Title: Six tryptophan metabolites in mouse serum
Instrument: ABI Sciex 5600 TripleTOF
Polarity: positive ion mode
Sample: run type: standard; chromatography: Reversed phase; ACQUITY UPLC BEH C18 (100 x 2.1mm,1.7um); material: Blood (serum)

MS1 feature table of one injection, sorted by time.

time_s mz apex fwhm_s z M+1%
803 842.5190 1.5e3 31 - -
803 821.5929 1.4e3 21 - -
806 407.7488 4.7e3 83 2 60
806 816.5818 2.8e3 26 - -
806 411.2628 2.3e3 95 - -
806 497.3429 2.1e3 26 - -
806 409.2488 2.0e3 48 - -
806 794.0464 1.9e3 21 - -
806 480.3319 1.7e3 59 - -
806 546.3511 1.6e3 17 - -
806 813.0386 1.3e3 14 - -
806 402.7734 1.3e3 40 - -
806 528.3011 1.3e3 21 - -
808 398.7617 6.8e3 90 - -
808 769.5550 3.2e3 14 2 85
808 768.5456 2.5e3 29 - -
808 781.0908 2.3e3 19 - -
808 822.5834 2.1e3 19 - -
808 503.2971 1.7e3 14 - -
808 783.6338 1.5e3 24 - -
808 339.1605 1.5e3 21 - -
808 815.0326 1.3e3 12 - -
810 770.5658 4.3e3 59 2 69
810 820.6032 4.0e3 17 - -
810 783.0664 3.9e3 19 1 68
810 799.0314 2.7e3 10 - -
810 849.5383 2.7e3 62 - -
810 764.5944 2.6e3 55 - -
810 797.5339 2.0e3 64 - -
810 748.5848 1.8e3 26 - -
810 797.5864 1.6e3 14 - -
813 758.5680 6.6e5 62 - -
813 781.0672 4.7e3 24 - -
813 782.0616 4.1e3 50 - -
813 337.1670 3.9e3 86 - -
813 795.6083 3.3e3 55 - -
813 757.1531 3.0e3 29 - -
813 408.7487 2.8e3 69 - -
813 764.5855 2.0e3 26 - -
813 874.5832 1.8e3 14 - -
